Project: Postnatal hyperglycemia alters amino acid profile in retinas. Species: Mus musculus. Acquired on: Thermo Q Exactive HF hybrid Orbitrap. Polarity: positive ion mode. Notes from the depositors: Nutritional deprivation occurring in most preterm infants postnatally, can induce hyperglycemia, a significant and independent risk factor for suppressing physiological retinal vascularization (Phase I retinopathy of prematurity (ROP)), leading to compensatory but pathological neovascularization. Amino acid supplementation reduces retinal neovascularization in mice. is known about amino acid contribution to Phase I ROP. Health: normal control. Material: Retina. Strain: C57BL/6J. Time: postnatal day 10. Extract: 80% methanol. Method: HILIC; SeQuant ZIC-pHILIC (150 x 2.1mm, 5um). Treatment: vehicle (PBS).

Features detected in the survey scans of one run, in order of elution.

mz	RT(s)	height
370.154	393	3.2e4
446.084	393	3.2e4
411.173	393	3.2e4
471.099	393	3.0e4
194.103	393	3.0e4
226.082	395	1.4e5
486.076	395	1.4e5
105.043	395	1.1e5
212.150	395	9.7e4
245.149	395	9.3e4
211.105	395	5.2e4
203.035	395	4.6e4
144.102	395	4.4e4
370.035	395	3.6e4
366.077	395	3.5e4
202.014	395	3.4e4
314.136	395	3.2e4
349.050	395	3.2e4
220.025	395	3.1e4
326.145	396	3.2e5
533.110	396	3.1e5
489.146	396	1.6e5
371.032	396	1.5e5
158.081	396	1.5e5
154.061	396	1.1e5
174.076	396	1.0e5
276.107	396	8.7e4
96.009	396	7.1e4
777.181	396	6.6e4
320.096	396	6.3e4
479.052	396	5.8e4
175.108	396	5.5e4
255.145	396	5.4e4
308.085	396	4.3e4
315.158	396	4.0e4
156.065	396	3.7e4
368.142	396	3.7e4
257.149	396	3.5e4
133.050	396	3.3e4
234.011	396	3.2e4
876.518	396	3.1e4
181.053	398	4.0e5
318.191	398	3.5e5
511.128	398	2.9e5
413.123	398	1.3e5
449.010	398	8.1e4
322.102	398	7.5e4
468.066	398	7.4e4
136.087	398	5.8e4
302.171	398	3.8e4
755.198	398	3.3e4
137.074	400	4.1e5
212.038	400	1.0e5
120.104	400	1.0e5
519.114	400	9.5e4
300.120	400	8.7e4
410.156	400	8.5e4
113.013	400	5.4e4
252.090	400	3.9e4
497.132	400	3.3e4
192.069	401	7.3e4
152.038	401	6.9e4
269.074	401	5.4e4
72.045	401	5.4e4
141.036	401	5.1e4
113.014	401	4.4e4
70.066	401	4.2e4
241.088	401	4.0e4
119.069	401	3.3e4
250.104	403	1.4e5
205.064	403	1.3e5
144.065	403	1.3e5
91.055	403	9.1e4
319.194	403	6.2e4
283.140	403	6.2e4
146.165	403	4.4e4
237.087	403	4.2e4
241.222	403	4.2e4
242.151	403	4.1e4
876.118	403	4.1e4
107.050	404	2.4e5
120.105	404	2.3e5
330.059	404	2.1e5
190.107	404	1.7e5
454.120	404	1.6e5
377.174	404	1.3e5
133.069	404	1.0e5
277.183	404	8.0e4
210.050	404	6.9e4
247.092	404	6.8e4
115.059	404	5.9e4
331.165	404	5.4e4
244.063	404	5.0e4
404.217	404	4.3e4
464.147	404	4.2e4
346.131	404	3.7e4
387.201	404	3.4e4
102.055	404	3.1e4
207.112	405	2.8e5
251.125	405	2.8e5
